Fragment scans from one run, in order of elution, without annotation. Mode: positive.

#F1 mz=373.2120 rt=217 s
strong (>30%): 133.0844 259.0857 177.1097 247.9366
medium (5-30%): 258.1013 87.0410 261.1326 241.0700 243.0860 193.0574 102.0210 148.0774 229.0808 286.1344

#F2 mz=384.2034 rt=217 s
strong (>30%): 207.0542 177.1147 384.2090 251.0827 321.1275 233.0739 277.0977 208.0600 189.0400 337.6913 89.0587 381.6941 223.0814 295.1096

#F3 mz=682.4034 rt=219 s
strong (>30%): 147.0465 191.0719
medium (5-30%): 189.0920 145.0659 235.1002 165.0572 148.0470 103.0196 146.0663 192.0821 622.0272

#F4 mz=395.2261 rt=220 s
strong (>30%): 133.0855 177.1125 89.0584 275.0768
medium (5-30%): 258.0695 231.0855 221.1348 261.1297 257.0740 259.1205 347.1658 393.2018 94.0257 223.0915

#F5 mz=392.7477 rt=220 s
strong (>30%): 391.2324 133.0830
medium (5-30%): 149.0213 89.0590 231.0903 253.0974 177.1091 275.0755 213.1035 270.1038 217.1076 184.0689 257.0676 241.0674

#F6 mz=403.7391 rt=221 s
strong (>30%): 251.0805 277.0952 207.0527 233.0701 181.0372 133.0843 189.0449
medium (5-30%): 163.0248 240.1108 177.1125 307.9942 89.0594 252.0828 321.1224

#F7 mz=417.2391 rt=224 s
strong (>30%): 177.1119 133.0846 89.0589
medium (5-30%): 221.1413 252.0878 136.9992 339.2268 134.0904 327.1222 417.2359 204.9783 249.1579 133.0658 124.0612

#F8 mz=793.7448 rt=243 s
strong (>30%): 213.0865 284.1231 339.2031
medium (5-30%): 514.1758 183.1469 764.4317 211.1419 443.1359 763.9261 230.1115 340.2011 185.0542 298.1742 231.0599

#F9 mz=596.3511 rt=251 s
strong (>30%): 470.2618 345.1774 344.1701 471.2662
medium (5-30%): 596.3459 346.1796 343.1652 166.0840 472.2652
weak (<5%): 468.2409

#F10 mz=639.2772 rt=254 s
strong (>30%): 235.0974 207.0902 184.1321
medium (5-30%): 166.1223 236.0994 252.1229 208.0952 100.0766 212.1259 445.2318 291.1481 224.1151
weak (<5%): 463.2494

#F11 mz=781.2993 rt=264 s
strong (>30%): 577.2647 386.2233 192.0801 383.1239 207.0892 365.1130 429.2398
medium (5-30%): 261.1050 195.1493 578.2696 249.1007 179.0861 180.0845 225.1026

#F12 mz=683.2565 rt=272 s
strong (>30%): 315.0951 333.1443 192.1001 190.0851 317.1128 461.1562 315.1300 188.0697 511.1947 233.0885 529.2045 205.0962
medium (5-30%): 587.2009 191.0854

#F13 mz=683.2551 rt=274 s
strong (>30%): 315.0975 333.1428 190.0853 192.1006 511.1951 461.1571 317.1132 266.1009
medium (5-30%): 205.0957 231.1157 529.2077 188.0693 299.0969 301.1539

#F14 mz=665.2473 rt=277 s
strong (>30%): 315.1336 315.0995 233.0913 188.0708 205.0971
medium (5-30%): 316.1353 291.0951 443.1452 232.0872 333.1057 187.0857 529.2103 316.1025 622.0277

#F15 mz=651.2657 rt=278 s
strong (>30%): 301.1170 427.1494 299.1381 445.1581 651.2651 317.1115 302.1201 255.1105
medium (5-30%): 191.1162 303.1297 285.1212 190.0856 428.1515 409.1373

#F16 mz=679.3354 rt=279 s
strong (>30%): 192.1014
medium (5-30%): 301.1533 264.0831 266.0996 317.1816 220.0965 389.1695 194.1142 343.1632 429.1665 554.2496 166.0839 357.1797 193.1069

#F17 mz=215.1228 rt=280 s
strong (>30%): 192.0792
medium (5-30%): 165.0684 193.0826 190.0651 191.0718
weak (<5%): 166.0702 177.0578

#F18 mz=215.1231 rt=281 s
strong (>30%): 192.0795 165.0697
medium (5-30%): 193.0827 190.0649 191.0701 112.0744
weak (<5%): 180.0797

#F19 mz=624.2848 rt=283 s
strong (>30%): 622.0290
medium (5-30%): 235.0968 540.0054 168.1378 558.0160 477.9898 207.0911
weak (<5%): 196.1316

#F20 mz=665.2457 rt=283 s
strong (>30%): 315.1316 315.1010 233.0926 205.0959 443.1417 316.1330 188.0698
medium (5-30%): 316.1006 511.1942 529.1986 333.1101 291.0950 444.1486 269.0963

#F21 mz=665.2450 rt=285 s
strong (>30%): 315.1335 188.0688 315.0934 233.0898
medium (5-30%): 633.1832 511.1903 205.0972 316.1358 443.1443 529.2023 333.1089 425.1363 316.0942 187.0876

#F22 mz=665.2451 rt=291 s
strong (>30%): 315.1317 315.0948 443.1458 188.0706 233.0898 529.2086 511.1984 425.1340 229.0964
medium (5-30%): 205.0948 528.2054 512.2002 316.1370 485.2155

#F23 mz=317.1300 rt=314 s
strong (>30%): 299.1369 225.1011 163.0862 271.1407
medium (5-30%): 188.0931 191.0819 239.1151 240.1235 212.1313 300.1394 257.1289 229.0948 226.1065 211.1198

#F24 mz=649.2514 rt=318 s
strong (>30%): 299.1378 301.1183 231.1108 359.1212
medium (5-30%): 283.1064 255.1102 443.1811 229.0959 319.1263 341.1155 531.2260 302.1196 300.1399 313.1194

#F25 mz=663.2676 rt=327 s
strong (>30%): 299.1373
medium (5-30%): 300.1408 313.1488 315.1351 329.1122 325.1198 301.1232 441.1584 326.1490 233.0923 333.1479 305.1098 271.1474 315.0989

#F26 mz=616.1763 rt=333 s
strong (>30%): 616.1761 557.1631
medium (5-30%): 558.1659 614.1816
weak (<5%): 555.1663 559.1697 498.1517

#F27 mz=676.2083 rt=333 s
strong (>30%): 616.1763 617.1788
medium (5-30%): 557.1646 618.1819 614.1868

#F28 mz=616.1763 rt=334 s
strong (>30%): 616.1766 557.1633
medium (5-30%): 558.1656 614.1812
weak (<5%): 559.1686 555.1678 498.1491

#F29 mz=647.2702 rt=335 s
strong (>30%): 299.1376
medium (5-30%): 300.1406 647.2716 441.1656 327.1326 443.1805 255.1126 190.0852 301.1169 205.0963
weak (<5%): 413.1687 331.1275

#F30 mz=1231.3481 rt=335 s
strong (>30%): 615.1693 616.1735 1231.3485
medium (5-30%): 571.1767 617.1751 572.1825 613.1732
weak (<5%): 597.1558 498.1502 1229.3567

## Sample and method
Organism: Homo sapiens
Mass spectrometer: maXis
Material: plasma
Dataset: S aureus infection biomarkers
